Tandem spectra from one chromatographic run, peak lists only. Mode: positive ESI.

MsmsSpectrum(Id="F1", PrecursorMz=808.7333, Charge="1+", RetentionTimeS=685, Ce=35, peaks=[(94.9042, 45), (97.0091, 42), (126.0335, 54), (157.9212, 80), (192.8211, 79), (203.0780, 77), (351.1766, 100), (523.5394, 95), (543.5017, 75), (652.0070, 91)])

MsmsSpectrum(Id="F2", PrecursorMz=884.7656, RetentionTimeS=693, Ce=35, peaks=[(105.8926, 38), (124.0387, 38), (227.2008, 87), (228.7378, 43), (296.1702, 52), (313.3916, 51), (334.6865, 57), (366.2083, 60), (824.6750, 100), (884.7729, 83)])

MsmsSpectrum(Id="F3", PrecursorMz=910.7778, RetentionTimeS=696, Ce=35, peaks=[(235.1385, 27), (352.1899, 27), (385.7442, 28), (396.7188, 28), (563.5908, 28), (850.6971, 46), (852.6884, 31), (892.6451, 43), (893.7176, 61), (910.7756, 100)])

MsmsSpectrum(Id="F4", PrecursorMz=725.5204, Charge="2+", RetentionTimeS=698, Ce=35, peaks=[(133.0856, 100), (147.3569, 42), (147.3674, 21), (173.4556, 37), (173.4651, 54), (177.1118, 40), (221.1378, 20), (633.8604, 16), (725.5237, 17), (1191.5579, 15)])

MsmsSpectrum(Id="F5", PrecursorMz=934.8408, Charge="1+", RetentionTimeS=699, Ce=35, peaks=[(173.9373, 25), (261.1549, 29), (343.8122, 26), (646.3931, 33), (850.6967, 42), (875.7095, 100), (877.7124, 69)])

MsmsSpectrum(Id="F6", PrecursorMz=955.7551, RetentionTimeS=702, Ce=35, peaks=[(487.3736, 30), (490.5106, 27), (591.5687, 35), (592.5762, 52), (652.5418, 27), (684.5339, 31), (797.6234, 100), (813.6177, 30), (819.3616, 30), (920.8138, 69)])

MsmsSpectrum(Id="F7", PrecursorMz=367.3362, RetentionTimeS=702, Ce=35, peaks=[(81.0696, 26), (107.0851, 30), (124.9071, 23), (131.0853, 29), (133.1011, 36), (145.1010, 52), (159.1167, 25), (323.9706, 23), (332.2934, 24), (367.3359, 100)])

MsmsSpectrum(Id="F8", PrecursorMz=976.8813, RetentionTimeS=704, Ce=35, peaks=[(124.9494, 63), (126.8324, 61), (155.1150, 77), (273.8681, 100), (299.2731, 85), (566.3004, 92), (587.1469, 97), (607.5347, 96), (626.7401, 88)])

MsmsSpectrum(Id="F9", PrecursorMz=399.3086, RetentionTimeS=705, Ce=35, peaks=[(65.8896, 13), (99.9996, 12), (231.8046, 15), (265.0331, 15), (280.2551, 13), (296.2942, 15), (399.3085, 100)])

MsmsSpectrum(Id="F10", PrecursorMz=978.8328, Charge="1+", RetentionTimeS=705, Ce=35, peaks=[(120.9267, 51), (163.8670, 63), (219.2275, 86), (316.8292, 79), (364.7567, 83), (369.3526, 100), (413.8549, 92), (530.3443, 74), (731.2838, 92), (926.5976, 84)])

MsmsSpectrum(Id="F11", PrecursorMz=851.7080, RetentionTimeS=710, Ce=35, peaks=[(136.1374, 5), (178.1250, 5), (190.9962, 6), (261.9534, 7), (264.2692, 8), (305.3186, 6), (427.9709, 7), (523.5294, 8), (845.5786, 8), (851.7017, 100)])

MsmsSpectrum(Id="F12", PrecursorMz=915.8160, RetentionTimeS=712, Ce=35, peaks=[(102.9836, 48), (106.9880, 51), (108.0080, 45), (108.0478, 46), (380.2734, 78), (396.8380, 89), (492.3202, 93), (764.8426, 100)])

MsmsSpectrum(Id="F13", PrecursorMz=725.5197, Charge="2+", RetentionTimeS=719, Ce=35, peaks=[(133.0856, 100), (134.0885, 12), (147.3375, 14), (147.3481, 14), (147.3578, 29), (147.3684, 14), (173.4627, 57), (177.1117, 41), (221.1379, 26), (1257.9027, 13)])

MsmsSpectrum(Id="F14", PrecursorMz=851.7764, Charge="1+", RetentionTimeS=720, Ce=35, peaks=[(95.0852, 47), (547.4709, 65), (549.4869, 73), (569.4531, 100), (571.4680, 57), (573.4884, 37), (575.5016, 94), (595.4680, 61), (597.4860, 98), (623.4997, 34)])

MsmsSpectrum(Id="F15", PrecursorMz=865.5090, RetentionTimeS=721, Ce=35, peaks=[(133.0856, 100), (177.1116, 57), (203.8112, 24), (314.2716, 23), (478.2288, 29), (516.1663, 24), (573.0731, 30), (633.1032, 21), (646.6162, 25), (762.4975, 25)])

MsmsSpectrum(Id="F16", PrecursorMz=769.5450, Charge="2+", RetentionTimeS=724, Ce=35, peaks=[(133.0855, 96), (147.3525, 30), (147.3624, 39), (147.3720, 18), (147.3821, 18), (173.4624, 100), (177.1119, 40), (221.1380, 35), (769.5433, 29), (1048.6423, 18)])

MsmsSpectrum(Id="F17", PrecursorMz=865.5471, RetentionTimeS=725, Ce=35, peaks=[(102.1141, 13), (119.0319, 16), (133.0854, 100), (141.8313, 16), (177.1118, 41), (192.9104, 20), (243.1515, 21), (324.3848, 22)])

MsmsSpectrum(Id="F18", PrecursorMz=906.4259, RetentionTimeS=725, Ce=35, peaks=[(95.0852, 72), (337.0458, 65), (416.3366, 69), (481.2257, 80), (504.4239, 67), (571.5408, 72), (573.4881, 100), (647.3406, 68), (713.5882, 68), (740.8364, 70)])

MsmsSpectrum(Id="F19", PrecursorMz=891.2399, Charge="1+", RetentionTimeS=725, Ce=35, peaks=[(169.2036, 68), (170.9638, 71), (183.1217, 73), (310.0467, 76), (324.1682, 78), (335.1563, 81), (335.8264, 74), (388.3453, 79), (406.3372, 81), (577.5161, 100)])

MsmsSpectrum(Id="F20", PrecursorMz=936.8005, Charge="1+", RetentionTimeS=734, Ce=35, peaks=[(188.2422, 29), (211.0595, 28), (241.7757, 29), (299.1999, 100), (299.7571, 31), (374.2377, 28), (406.4276, 36), (431.2776, 31), (593.5483, 36), (921.7531, 95)])

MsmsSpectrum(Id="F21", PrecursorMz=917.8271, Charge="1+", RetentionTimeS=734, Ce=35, peaks=[(150.0922, 68), (193.9024, 83), (212.1237, 68), (214.1395, 70), (231.1974, 73), (259.9044, 84), (273.0135, 84), (429.8468, 99), (859.4229, 100), (905.5282, 97)])

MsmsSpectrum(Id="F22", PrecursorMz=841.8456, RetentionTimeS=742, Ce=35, peaks=[(133.0856, 67), (163.0011, 72), (176.0744, 73), (227.1992, 100), (228.8666, 86), (237.9096, 81), (342.6724, 85), (451.5279, 93), (572.5807, 97), (779.6559, 98)])

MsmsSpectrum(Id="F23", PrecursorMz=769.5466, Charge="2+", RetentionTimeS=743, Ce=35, peaks=[(133.0855, 100), (173.4545, 30), (173.4640, 99), (177.1118, 43), (221.1378, 17), (277.1439, 11), (341.3417, 17), (492.3783, 10), (769.5413, 23), (1467.3737, 11)])

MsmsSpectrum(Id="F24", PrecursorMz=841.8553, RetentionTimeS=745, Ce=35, peaks=[(89.0594, 60), (117.8721, 50), (138.8896, 68), (227.1995, 95), (257.0857, 84), (265.2152, 84), (392.7194, 88), (395.1521, 100), (469.0606, 83)])

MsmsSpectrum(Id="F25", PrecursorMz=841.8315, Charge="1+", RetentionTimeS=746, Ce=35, peaks=[(89.0594, 87), (90.8735, 82), (114.8575, 67), (158.8547, 82), (168.9565, 81), (173.1462, 83), (174.1285, 80), (219.8748, 100), (256.9297, 100), (364.1030, 96)])

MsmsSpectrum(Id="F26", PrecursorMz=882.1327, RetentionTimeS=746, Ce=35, peaks=[(95.0852, 59), (97.9702, 55), (97.9742, 100), (576.5057, 50), (577.5099, 61), (579.5276, 41), (598.4880, 82), (599.4902, 100), (624.5043, 76), (625.5096, 40)])

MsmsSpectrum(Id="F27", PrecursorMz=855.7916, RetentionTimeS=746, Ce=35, peaks=[(95.0799, 83), (95.0831, 100), (95.0856, 44), (119.9933, 33), (119.9992, 36), (141.0449, 44), (282.9031, 49), (525.0950, 60), (572.4708, 67), (598.4884, 96)])

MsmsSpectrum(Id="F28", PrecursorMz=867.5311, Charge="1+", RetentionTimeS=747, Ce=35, peaks=[(102.9763, 61), (161.9923, 74), (252.8773, 100), (258.9659, 84), (281.8531, 93), (425.2750, 91), (572.9578, 99)])

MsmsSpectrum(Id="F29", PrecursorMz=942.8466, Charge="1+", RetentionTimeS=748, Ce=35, peaks=[(111.0914, 60), (153.9309, 31), (248.1381, 36), (258.8816, 34), (323.3099, 35), (333.3115, 33), (575.5015, 46), (576.5057, 100), (602.5220, 57), (605.1700, 35)])

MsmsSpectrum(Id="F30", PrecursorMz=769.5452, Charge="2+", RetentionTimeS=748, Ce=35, peaks=[(133.0856, 100), (173.4544, 24), (173.4639, 92), (177.1118, 56), (199.1248, 14), (221.1376, 15), (341.3409, 20), (385.3670, 13), (761.5344, 18), (1256.9015, 13)])

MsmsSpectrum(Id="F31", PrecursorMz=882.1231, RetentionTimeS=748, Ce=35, peaks=[(95.0852, 48), (97.9702, 58), (97.9741, 100), (337.2727, 48), (577.5099, 83), (598.4860, 72), (599.4924, 97), (603.5225, 51), (623.5035, 50), (624.5070, 99)])

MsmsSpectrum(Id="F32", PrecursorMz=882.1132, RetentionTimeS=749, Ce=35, peaks=[(97.9702, 58), (97.9742, 93), (577.5099, 53), (597.4857, 40), (598.4880, 73), (599.4945, 91), (600.5042, 40), (603.5222, 54), (624.5046, 100), (625.5064, 72)])

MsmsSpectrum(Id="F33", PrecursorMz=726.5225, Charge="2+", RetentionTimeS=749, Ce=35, peaks=[(133.0855, 42), (173.4614, 100), (177.1115, 16), (221.1378, 8), (341.3417, 7), (370.3548, 8), (1126.8229, 7), (1166.3007, 7), (1268.0045, 9), (1274.8698, 7)])

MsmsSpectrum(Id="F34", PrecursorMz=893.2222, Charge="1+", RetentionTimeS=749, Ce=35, peaks=[(95.0849, 38), (95.8874, 43), (133.0855, 66), (144.1645, 61), (152.0973, 60), (169.1870, 79), (292.8746, 79), (381.1935, 80), (405.4978, 76), (577.5173, 100)])

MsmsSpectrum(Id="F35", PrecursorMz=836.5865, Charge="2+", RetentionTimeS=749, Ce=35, peaks=[(147.3532, 44), (147.3638, 45), (173.4578, 94), (173.4668, 27), (177.1116, 40), (537.4860, 100), (549.4853, 34), (563.5018, 96), (565.5153, 27), (577.5176, 64)])

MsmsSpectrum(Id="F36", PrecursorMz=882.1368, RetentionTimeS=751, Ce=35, peaks=[(95.0852, 54), (97.9702, 64), (97.9742, 95), (535.5090, 51), (598.4891, 83), (599.4922, 59), (600.5029, 37), (602.5244, 44), (624.5074, 100), (625.5085, 61)])

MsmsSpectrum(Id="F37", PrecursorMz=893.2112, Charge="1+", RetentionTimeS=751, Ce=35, peaks=[(106.9716, 53), (133.0857, 60), (134.9065, 68), (143.9453, 68), (181.9422, 67), (307.9133, 90), (357.9369, 93), (687.8336, 100), (844.7482, 100)])

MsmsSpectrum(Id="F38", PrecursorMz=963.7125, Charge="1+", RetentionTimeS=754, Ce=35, peaks=[(101.0117, 3), (132.8977, 5), (136.8418, 4), (193.0317, 5), (230.9171, 5), (324.1970, 5), (529.0492, 6), (905.7543, 100)])

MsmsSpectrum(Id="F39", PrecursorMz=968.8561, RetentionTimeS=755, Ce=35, peaks=[(111.0914, 93), (113.9237, 58), (133.0858, 95), (202.2218, 69), (473.4604, 100), (939.4945, 87)])

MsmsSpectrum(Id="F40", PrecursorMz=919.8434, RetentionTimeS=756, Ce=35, peaks=[(114.9599, 52), (139.1538, 60), (156.1781, 60), (164.9433, 72), (194.1698, 74), (201.0749, 70), (212.8255, 70), (237.0903, 73), (366.1831, 83), (659.1840, 100)])

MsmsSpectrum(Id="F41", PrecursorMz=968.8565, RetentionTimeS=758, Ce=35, peaks=[(109.8647, 47), (133.0859, 75), (136.0255, 72), (177.1113, 90), (313.2762, 84), (366.0621, 79), (788.0463, 100)])

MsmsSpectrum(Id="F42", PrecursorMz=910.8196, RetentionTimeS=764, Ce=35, peaks=[(133.0855, 95), (146.9817, 75), (147.0704, 77), (164.1423, 77), (173.8516, 72), (177.1117, 95), (215.1731, 86), (326.3517, 95), (808.4543, 100)])

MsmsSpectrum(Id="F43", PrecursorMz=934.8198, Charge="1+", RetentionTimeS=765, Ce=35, peaks=[(97.1008, 17), (290.7542, 14), (409.1819, 16), (416.8948, 16), (519.7939, 15), (552.4496, 16), (589.5548, 100), (651.5338, 39), (677.6357, 16), (715.2434, 18)])

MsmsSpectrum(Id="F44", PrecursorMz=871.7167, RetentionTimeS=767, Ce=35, peaks=[(115.9662, 16), (150.8780, 22), (228.2164, 24), (254.2794, 24), (358.1101, 26), (398.6772, 23), (599.5047, 39), (600.5049, 55), (696.8850, 30), (871.7166, 100)])

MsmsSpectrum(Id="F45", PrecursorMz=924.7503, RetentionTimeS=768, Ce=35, peaks=[(98.8820, 7), (114.9743, 8), (116.0755, 7), (133.0855, 20), (136.0502, 9), (190.8212, 11), (300.8552, 12), (409.8954, 12), (745.9440, 13), (924.7484, 100)])

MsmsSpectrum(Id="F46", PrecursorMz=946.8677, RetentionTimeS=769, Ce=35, peaks=[(98.9567, 58), (122.1407, 67), (128.0647, 60), (133.0856, 92), (218.1936, 85), (312.3346, 97), (523.2838, 95), (558.4871, 100)])

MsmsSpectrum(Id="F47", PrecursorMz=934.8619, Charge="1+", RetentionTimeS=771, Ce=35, peaks=[(95.0852, 15), (101.9538, 15), (104.9590, 14), (174.9022, 19), (257.9334, 20), (373.2774, 23), (504.4951, 24), (589.5544, 67), (651.5347, 100), (913.7421, 22)])

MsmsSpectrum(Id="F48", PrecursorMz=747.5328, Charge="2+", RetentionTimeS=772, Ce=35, peaks=[(133.0855, 28), (134.0889, 7), (173.4591, 100), (177.1121, 12), (201.4517, 7), (358.5352, 7), (455.6898, 7), (478.0213, 7), (1197.0531, 7), (1323.7000, 7)])

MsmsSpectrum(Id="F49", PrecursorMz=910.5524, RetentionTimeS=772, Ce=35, peaks=[(107.9383, 32), (133.0858, 69), (200.2491, 45), (224.8533, 46), (260.2479, 44), (552.5156, 45), (627.5222, 100), (653.5391, 68), (862.2827, 65)])

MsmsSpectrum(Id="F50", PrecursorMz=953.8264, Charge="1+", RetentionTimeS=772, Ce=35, peaks=[(102.1088, 26), (112.8527, 28), (134.1755, 36), (195.9753, 49), (322.1570, 52), (498.0617, 51), (657.5834, 100), (716.1750, 50), (828.3138, 54), (928.0718, 60)])

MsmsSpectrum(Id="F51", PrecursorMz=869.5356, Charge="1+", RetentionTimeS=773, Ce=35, peaks=[(114.1503, 55), (167.1894, 73), (171.0803, 84), (202.7776, 82), (204.7880, 79), (324.9749, 100), (332.3083, 86), (363.2356, 89)])

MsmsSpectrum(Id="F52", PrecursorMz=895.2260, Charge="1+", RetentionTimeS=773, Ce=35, peaks=[(100.9212, 45), (126.0791, 50), (161.8203, 66), (170.9737, 71), (211.9912, 84), (226.0615, 71), (275.3233, 89), (763.7448, 100)])

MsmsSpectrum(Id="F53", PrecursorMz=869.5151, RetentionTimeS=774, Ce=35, peaks=[(103.9703, 45), (114.9096, 51), (139.9661, 73), (316.2524, 75), (363.2246, 86), (511.9689, 91), (551.1189, 100), (605.2284, 99), (607.4354, 83), (767.1055, 88)])

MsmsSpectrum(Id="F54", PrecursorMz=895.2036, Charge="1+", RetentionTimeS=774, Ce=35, peaks=[(114.0207, 51), (167.9323, 58), (305.0987, 70), (334.9726, 100), (345.7169, 88), (388.9134, 73), (550.8727, 77)])

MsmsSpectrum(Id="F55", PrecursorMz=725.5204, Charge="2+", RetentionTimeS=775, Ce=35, peaks=[(133.0855, 77), (173.4609, 100), (177.1118, 35), (199.1250, 15), (221.1380, 12), (812.4880, 8), (1037.7716, 10), (1125.8169, 8), (1204.8721, 9), (1257.8955, 11)])

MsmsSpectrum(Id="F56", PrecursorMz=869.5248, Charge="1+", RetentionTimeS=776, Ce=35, peaks=[(103.1045, 54), (106.0363, 63), (110.9923, 52), (143.1474, 70), (208.1406, 76), (265.0324, 81), (289.1121, 89), (296.6764, 100)])

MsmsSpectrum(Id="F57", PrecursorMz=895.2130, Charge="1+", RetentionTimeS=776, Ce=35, peaks=[(96.8693, 42), (104.8516, 44), (138.8230, 63), (534.1313, 100), (542.8339, 89), (688.6801, 85)])

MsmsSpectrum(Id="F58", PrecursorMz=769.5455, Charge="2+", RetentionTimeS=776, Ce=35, peaks=[(133.0856, 92), (173.4591, 100), (177.1118, 45), (221.1381, 30), (229.6516, 13), (309.1896, 9), (341.3412, 19), (351.5015, 9), (761.5345, 9), (1213.8755, 9)])

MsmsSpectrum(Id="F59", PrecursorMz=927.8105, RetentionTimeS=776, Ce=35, peaks=[(107.1406, 33), (121.9285, 34), (123.8597, 40), (247.7506, 52), (261.3067, 56), (266.7067, 56), (475.4644, 54), (601.5186, 100), (628.5352, 55), (631.5683, 64)])

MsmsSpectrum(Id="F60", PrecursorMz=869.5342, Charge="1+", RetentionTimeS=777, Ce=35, peaks=[(104.8469, 50), (114.0543, 58), (128.0520, 58), (129.9746, 55), (184.2233, 75), (222.8647, 78), (239.1173, 78), (259.7535, 92), (555.9194, 79), (780.5967, 100)])

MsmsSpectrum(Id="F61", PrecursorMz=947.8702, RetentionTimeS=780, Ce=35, peaks=[(97.0554, 60), (124.8633, 64), (130.8636, 68), (204.7846, 86), (234.0718, 100), (555.2296, 100), (590.2944, 100), (862.8986, 99), (945.1636, 95)])

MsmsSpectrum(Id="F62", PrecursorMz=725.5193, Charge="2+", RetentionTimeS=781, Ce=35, peaks=[(133.0855, 100), (134.0891, 19), (147.3468, 20), (147.3561, 48), (147.3665, 26), (147.3754, 19), (173.4556, 41), (173.4650, 65), (177.1117, 47), (341.3394, 28)])

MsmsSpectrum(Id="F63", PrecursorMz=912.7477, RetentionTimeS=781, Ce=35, peaks=[(264.2684, 32), (563.5381, 43), (564.5425, 100), (565.5455, 97), (611.5386, 17), (612.5417, 41), (613.5461, 39), (652.5370, 18), (653.5414, 20), (912.7495, 57)])

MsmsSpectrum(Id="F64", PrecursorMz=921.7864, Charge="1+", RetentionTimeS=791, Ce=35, peaks=[(133.0852, 2), (177.1122, 2), (439.7696, 1), (603.5323, 2), (617.5526, 2), (639.5307, 2), (752.6498, 1), (797.7546, 1), (904.6642, 2), (921.7856, 100)])

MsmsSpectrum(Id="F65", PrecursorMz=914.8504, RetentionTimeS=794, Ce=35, peaks=[(113.9240, 6), (147.8618, 7), (262.2521, 7), (264.2680, 100), (277.2148, 9), (403.8885, 10), (601.5189, 26), (614.6216, 24), (617.5494, 15), (896.8769, 34)])

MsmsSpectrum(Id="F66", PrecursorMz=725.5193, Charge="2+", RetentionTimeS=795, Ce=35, peaks=[(133.0854, 70), (147.3503, 16), (147.3603, 42), (147.3707, 20), (147.3789, 17), (147.3983, 18), (173.4597, 100), (699.6879, 18), (718.0090, 22), (896.0681, 16)])

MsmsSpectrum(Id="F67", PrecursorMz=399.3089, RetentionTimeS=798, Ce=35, peaks=[(80.9476, 11), (111.0443, 12), (216.7810, 8), (399.3078, 100)])

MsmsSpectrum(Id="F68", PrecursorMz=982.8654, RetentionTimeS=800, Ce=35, peaks=[(221.0308, 51), (319.2986, 53), (336.0721, 57), (411.3959, 49), (500.7732, 60), (601.5182, 84), (642.5548, 56), (683.5923, 100)])

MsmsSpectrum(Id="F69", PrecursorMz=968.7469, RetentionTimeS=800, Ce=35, peaks=[(213.9426, 10), (346.6783, 9), (355.1960, 10), (360.7023, 10), (462.2661, 9), (613.5328, 9), (813.7283, 9), (838.3030, 9), (883.7720, 20), (910.7889, 100)])

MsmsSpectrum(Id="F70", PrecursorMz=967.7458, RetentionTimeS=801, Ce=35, peaks=[(133.0854, 5), (198.0732, 4), (275.7299, 4), (360.1607, 4), (426.4211, 4), (436.1937, 5), (473.9864, 4), (605.5480, 6), (840.9146, 5), (909.7854, 100)])

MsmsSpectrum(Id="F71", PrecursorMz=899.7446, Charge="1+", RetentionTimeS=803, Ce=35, peaks=[(123.8619, 5), (168.7928, 5), (172.0505, 5), (207.2296, 6), (383.3363, 7), (433.7110, 11), (600.5079, 13), (601.5146, 8), (602.5206, 9), (899.7443, 100)])

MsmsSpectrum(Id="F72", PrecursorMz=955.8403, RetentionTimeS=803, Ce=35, peaks=[(126.8290, 67), (147.8210, 71), (180.1702, 71), (196.7839, 80), (250.8145, 74), (276.0305, 77), (317.1820, 89), (362.2529, 94), (938.3358, 100)])

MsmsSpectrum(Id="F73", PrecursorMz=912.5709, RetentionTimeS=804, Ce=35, peaks=[(95.0851, 5), (315.2669, 10), (563.5391, 100), (613.5549, 46), (625.5213, 5), (626.5197, 5), (627.5301, 5), (629.5386, 6), (639.5706, 6), (653.5490, 14)])

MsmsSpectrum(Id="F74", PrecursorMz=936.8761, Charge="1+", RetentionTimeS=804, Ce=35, peaks=[(104.0884, 55), (104.0917, 96), (133.0854, 50), (136.1335, 45), (165.9739, 38), (190.9934, 48), (254.1362, 51), (325.3791, 49), (416.8270, 51), (654.5505, 100)])

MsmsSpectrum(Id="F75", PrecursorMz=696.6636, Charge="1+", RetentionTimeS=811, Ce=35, peaks=[(81.0811, 96), (89.0593, 85), (128.8322, 95), (139.9704, 90), (350.2689, 100), (646.3160, 93)])

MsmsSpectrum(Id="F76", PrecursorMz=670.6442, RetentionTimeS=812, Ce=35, peaks=[(89.0596, 79), (152.0519, 36), (337.4065, 46), (355.3896, 40), (370.3559, 100), (371.3609, 51), (458.1364, 38)])

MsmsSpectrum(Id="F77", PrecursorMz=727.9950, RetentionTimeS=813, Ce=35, peaks=[(89.0600, 100), (133.0862, 77), (195.0091, 34), (243.1705, 34), (288.2852, 33), (330.8494, 35), (471.5537, 40), (662.0574, 33), (693.3029, 34), (716.0121, 38)])

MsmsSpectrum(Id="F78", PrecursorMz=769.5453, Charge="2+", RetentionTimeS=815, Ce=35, peaks=[(133.0856, 77), (173.4606, 100), (177.1118, 36), (221.1382, 27), (305.2951, 10), (341.3397, 11), (353.2175, 10), (769.5468, 22), (943.9547, 10), (1190.3849, 11)])

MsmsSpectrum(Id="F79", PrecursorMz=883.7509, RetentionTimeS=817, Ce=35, peaks=[(93.0655, 7), (94.0653, 8), (94.0992, 9), (167.8422, 12), (219.2522, 14), (242.2448, 12), (473.3507, 16), (526.8514, 17), (637.3384, 19), (883.7581, 100)])

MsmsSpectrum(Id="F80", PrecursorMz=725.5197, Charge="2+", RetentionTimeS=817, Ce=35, peaks=[(133.0855, 100), (173.4559, 66), (173.4657, 67), (177.1117, 42), (221.1378, 15), (221.6395, 11), (342.3460, 16), (386.3708, 13), (909.7477, 11), (1281.1586, 11)])

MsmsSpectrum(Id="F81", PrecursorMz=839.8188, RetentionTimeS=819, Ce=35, peaks=[(309.8536, 16), (437.7402, 15), (538.5305, 33), (539.5295, 29), (540.5334, 45), (564.5411, 55), (565.5455, 100), (566.5485, 67), (594.6862, 16), (800.3935, 19)])

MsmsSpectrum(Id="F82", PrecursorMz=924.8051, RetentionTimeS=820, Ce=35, peaks=[(113.1273, 9), (114.8513, 9), (132.0620, 9), (133.0855, 25), (182.9415, 12), (187.0971, 13), (270.8054, 14), (623.0919, 13), (924.8047, 100)])

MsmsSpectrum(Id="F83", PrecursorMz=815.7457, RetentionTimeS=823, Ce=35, peaks=[(89.0593, 7), (124.8933, 6), (184.0727, 26), (184.2082, 7), (258.2472, 6), (263.8019, 7), (482.4525, 8), (774.4832, 8), (812.6075, 8), (815.7444, 100)])

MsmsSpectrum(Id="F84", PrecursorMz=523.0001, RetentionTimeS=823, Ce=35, peaks=[(82.1067, 43), (89.0594, 100), (133.0856, 59), (462.7050, 47)])

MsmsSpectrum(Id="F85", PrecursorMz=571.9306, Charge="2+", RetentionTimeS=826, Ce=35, peaks=[(133.0856, 100), (134.0888, 34), (173.4557, 84), (173.4653, 100), (177.1117, 48), (371.2281, 55), (372.2310, 23), (373.2328, 36), (483.2283, 20), (555.4366, 38)])

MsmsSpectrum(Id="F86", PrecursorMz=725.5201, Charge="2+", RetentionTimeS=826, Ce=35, peaks=[(133.0856, 100), (147.3471, 42), (147.3571, 76), (147.3670, 47), (147.3763, 32), (173.4559, 70), (173.4654, 90), (177.1118, 67), (718.0089, 28), (916.5734, 30)])

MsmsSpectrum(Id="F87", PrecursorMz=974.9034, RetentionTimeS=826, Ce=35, peaks=[(135.8640, 70), (246.1286, 80), (266.7549, 90), (449.2614, 83), (634.7286, 100), (797.5268, 100), (853.8307, 93), (969.0335, 95)])

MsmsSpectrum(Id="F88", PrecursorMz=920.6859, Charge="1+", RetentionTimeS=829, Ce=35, peaks=[(95.1183, 43), (119.1115, 64), (177.1119, 82), (178.1811, 76), (237.8296, 97), (382.4486, 100), (803.6038, 86)])

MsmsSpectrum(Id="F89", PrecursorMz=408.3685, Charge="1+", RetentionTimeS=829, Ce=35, peaks=[(80.9475, 38), (85.9059, 35), (89.0594, 100), (98.0008, 34), (116.0213, 34), (173.1031, 33), (195.1224, 66), (196.1262, 69), (239.2431, 34), (248.2166, 35)])

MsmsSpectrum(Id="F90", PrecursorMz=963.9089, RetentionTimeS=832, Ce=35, peaks=[(124.8727, 71), (128.1544, 83), (141.0206, 74), (174.1199, 86), (564.1017, 91), (565.4391, 100)])

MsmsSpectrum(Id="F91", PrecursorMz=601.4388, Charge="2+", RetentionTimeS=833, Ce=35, peaks=[(133.0855, 40), (173.4596, 100), (177.1117, 17), (403.2130, 10), (417.2582, 21), (489.4501, 10), (610.0753, 10), (921.5791, 11), (960.7375, 11), (1188.1718, 11)])

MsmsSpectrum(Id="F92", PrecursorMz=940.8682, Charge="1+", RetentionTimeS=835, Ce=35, peaks=[(233.7505, 38), (268.8991, 28), (335.7158, 33), (495.9116, 31), (591.5696, 100), (593.5848, 50), (601.5173, 95), (606.1064, 33), (639.5607, 33), (641.5863, 43)])

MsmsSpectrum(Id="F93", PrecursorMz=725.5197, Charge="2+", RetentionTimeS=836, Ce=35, peaks=[(133.0856, 87), (173.4601, 100), (177.1117, 45), (221.1381, 13), (341.3419, 15), (718.0068, 31), (767.1270, 14), (927.5110, 13), (1126.8265, 14), (1170.8478, 13)])

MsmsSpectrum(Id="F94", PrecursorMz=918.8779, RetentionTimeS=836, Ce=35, peaks=[(94.9221, 35), (97.1007, 41), (107.8472, 43), (159.1602, 51), (168.1083, 52), (367.0078, 58), (493.1698, 71), (503.1240, 62), (619.5653, 100), (760.8372, 67)])

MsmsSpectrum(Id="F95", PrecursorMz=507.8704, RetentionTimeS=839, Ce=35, peaks=[(71.0853, 50), (79.9237, 38), (89.0594, 100), (133.0860, 91), (168.0969, 40), (183.1196, 41), (260.1197, 37), (302.7379, 41), (375.0251, 50)])

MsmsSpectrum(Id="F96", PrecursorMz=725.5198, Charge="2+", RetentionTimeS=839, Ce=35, peaks=[(133.0855, 45), (134.0887, 7), (173.4624, 100), (177.1120, 22), (178.1301, 7), (221.1380, 8), (459.9960, 7), (1093.6985, 8), (1265.2203, 8), (1392.7639, 8)])

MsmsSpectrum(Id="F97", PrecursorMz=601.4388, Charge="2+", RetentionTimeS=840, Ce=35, peaks=[(133.0855, 53), (134.0889, 19), (173.4540, 14), (173.4598, 100), (177.1118, 25), (213.6731, 8), (417.2585, 18), (546.1077, 9), (549.3437, 8), (603.5320, 27)])

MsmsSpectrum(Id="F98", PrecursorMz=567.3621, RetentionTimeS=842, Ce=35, peaks=[(80.9476, 60), (89.0594, 100), (133.0854, 88), (135.1407, 54), (230.0299, 58), (437.8548, 65), (549.3689, 65)])

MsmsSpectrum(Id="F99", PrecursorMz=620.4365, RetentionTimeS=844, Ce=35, peaks=[(89.0594, 52), (103.9761, 22), (133.0857, 41), (179.8189, 21), (211.9676, 22), (227.1999, 23), (233.1894, 40), (277.2160, 43), (603.4078, 69), (620.4396, 100)])

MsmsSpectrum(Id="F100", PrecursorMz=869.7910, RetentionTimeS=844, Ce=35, peaks=[(112.0741, 4), (140.8875, 5), (143.0300, 5), (157.1950, 5), (157.2025, 5), (159.1074, 5), (256.9792, 6), (571.6758, 6), (672.2721, 7), (869.7905, 100)])

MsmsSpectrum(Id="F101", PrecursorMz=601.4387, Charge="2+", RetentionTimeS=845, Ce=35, peaks=[(133.0856, 53), (134.0889, 13), (173.4558, 88), (173.4655, 100), (177.1118, 27), (221.1371, 14), (270.3205, 15), (415.1988, 15), (415.2538, 14), (417.2591, 19)])

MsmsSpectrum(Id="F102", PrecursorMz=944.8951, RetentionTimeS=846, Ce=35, peaks=[(110.8932, 49), (117.1409, 49), (208.8709, 71), (239.1136, 66), (263.1918, 72), (343.2185, 78), (443.5422, 100), (511.8005, 80), (640.7234, 73), (884.1448, 76)])

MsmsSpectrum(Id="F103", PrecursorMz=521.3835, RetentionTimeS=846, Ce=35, peaks=[(89.0594, 100), (94.0566, 51), (105.0696, 82), (133.0855, 46), (164.9634, 40), (190.9041, 39), (215.1730, 40), (292.6803, 56), (298.9455, 43)])

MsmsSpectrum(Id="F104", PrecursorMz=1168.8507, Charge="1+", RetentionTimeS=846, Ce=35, peaks=[(133.0858, 100), (135.9570, 60), (224.2363, 62), (258.2650, 62), (360.8636, 68), (368.0635, 65), (380.3168, 60), (391.0694, 71), (479.9941, 82), (725.0200, 73)])

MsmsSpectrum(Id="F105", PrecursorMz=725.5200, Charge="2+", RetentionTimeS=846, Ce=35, peaks=[(131.0701, 9), (133.0855, 41), (165.8903, 7), (173.4585, 100), (173.4678, 18), (177.1119, 22), (178.1143, 10), (217.5752, 7), (221.1381, 17), (265.1644, 9)])

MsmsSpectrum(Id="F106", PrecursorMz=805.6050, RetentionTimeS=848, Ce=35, peaks=[(89.0595, 100), (133.0851, 55), (165.8585, 63), (198.0420, 52), (290.8877, 50), (302.0289, 52), (329.2064, 54), (505.3840, 53), (658.2280, 63), (722.9702, 64)])

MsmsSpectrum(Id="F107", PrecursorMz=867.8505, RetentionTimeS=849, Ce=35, peaks=[(241.2882, 26), (301.9955, 31), (517.2561, 34), (566.5558, 38), (567.5606, 66), (568.5626, 36), (593.5772, 100), (594.5807, 80), (807.4725, 33), (820.4554, 36)])

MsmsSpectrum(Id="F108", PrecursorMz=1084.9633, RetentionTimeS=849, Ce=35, peaks=[(142.0524, 26), (149.1080, 21), (246.2980, 28), (334.8870, 28), (344.2820, 26), (369.3508, 100), (459.5449, 33), (620.9509, 28), (638.4937, 28), (747.7401, 29)])

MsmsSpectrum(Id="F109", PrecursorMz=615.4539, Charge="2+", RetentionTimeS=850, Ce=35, peaks=[(133.0855, 24), (169.2272, 10), (173.4569, 100), (173.4664, 55), (177.1115, 13), (404.4915, 10), (617.4081, 35), (617.5812, 36), (848.3381, 10), (1013.6782, 10)])

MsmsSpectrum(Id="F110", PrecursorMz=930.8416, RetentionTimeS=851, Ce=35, peaks=[(125.0123, 65), (130.0794, 70), (190.8862, 91), (307.1954, 80), (331.7102, 84), (369.2459, 90), (409.2057, 80), (425.3684, 84), (459.8834, 88), (631.5618, 100)])

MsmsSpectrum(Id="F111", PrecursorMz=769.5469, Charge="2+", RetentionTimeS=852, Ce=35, peaks=[(131.0699, 9), (133.0855, 63), (173.4617, 100), (177.1118, 25), (221.1381, 22), (374.5663, 8), (385.3665, 10), (397.2424, 8), (638.6061, 8), (769.5422, 22)])

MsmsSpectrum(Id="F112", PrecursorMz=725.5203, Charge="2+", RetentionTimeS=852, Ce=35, peaks=[(133.0856, 19), (173.4606, 100), (177.1118, 14), (199.1255, 6), (374.2650, 7), (541.9603, 6), (549.3094, 6), (708.7150, 6), (727.0253, 8), (950.5190, 7)])

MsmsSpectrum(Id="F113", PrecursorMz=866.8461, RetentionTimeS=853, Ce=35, peaks=[(133.0855, 76), (206.9597, 42), (235.7670, 42), (255.2934, 45), (496.4778, 42), (567.5615, 45), (584.1646, 51), (592.5731, 53), (593.5770, 100), (720.8592, 54)])

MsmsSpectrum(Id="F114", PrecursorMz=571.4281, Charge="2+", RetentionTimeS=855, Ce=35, peaks=[(133.0855, 100), (147.3518, 37), (147.3622, 42), (173.4563, 47), (173.4659, 45), (177.1118, 26), (372.2312, 29), (373.2330, 36), (555.4367, 52), (573.3625, 95)])

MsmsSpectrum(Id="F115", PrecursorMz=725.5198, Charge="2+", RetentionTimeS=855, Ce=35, peaks=[(133.0855, 37), (173.4627, 100), (540.7225, 14), (628.4706, 15), (727.6832, 24), (729.8561, 14), (974.5177, 13), (1111.3816, 13), (1288.3900, 14), (1332.7548, 16)])

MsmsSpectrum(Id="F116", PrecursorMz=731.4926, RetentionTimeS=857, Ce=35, peaks=[(89.0601, 100), (133.0864, 57), (180.8165, 38), (291.3060, 38), (331.6831, 34), (516.6063, 41), (680.0306, 41)])

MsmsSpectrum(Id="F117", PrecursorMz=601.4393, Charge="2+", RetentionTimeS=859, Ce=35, peaks=[(133.0855, 80), (147.3456, 24), (147.3559, 57), (147.3658, 35), (147.3747, 26), (147.3846, 25), (173.4547, 27), (173.4638, 100), (177.1116, 33), (417.2583, 22)])

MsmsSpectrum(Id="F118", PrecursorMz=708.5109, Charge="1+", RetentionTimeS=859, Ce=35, peaks=[(89.0600, 78), (133.0862, 57), (160.0628, 38), (282.9748, 30), (496.2715, 57), (497.2757, 83), (531.2891, 30), (553.3357, 32), (609.3993, 46), (665.4661, 100)])

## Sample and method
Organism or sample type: Homo sapiens
MS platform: Obitrap ID-X Tribrid
Study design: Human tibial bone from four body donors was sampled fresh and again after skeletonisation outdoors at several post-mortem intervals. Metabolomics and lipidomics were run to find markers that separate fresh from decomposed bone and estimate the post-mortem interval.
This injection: method: reversed-phase C18, positive ESI, lipidomics; clinical group: deceased body donor; decomposition stage: Fresh; material: tibial bone; time: 2-10 days (fresh, pre-placement)
Title: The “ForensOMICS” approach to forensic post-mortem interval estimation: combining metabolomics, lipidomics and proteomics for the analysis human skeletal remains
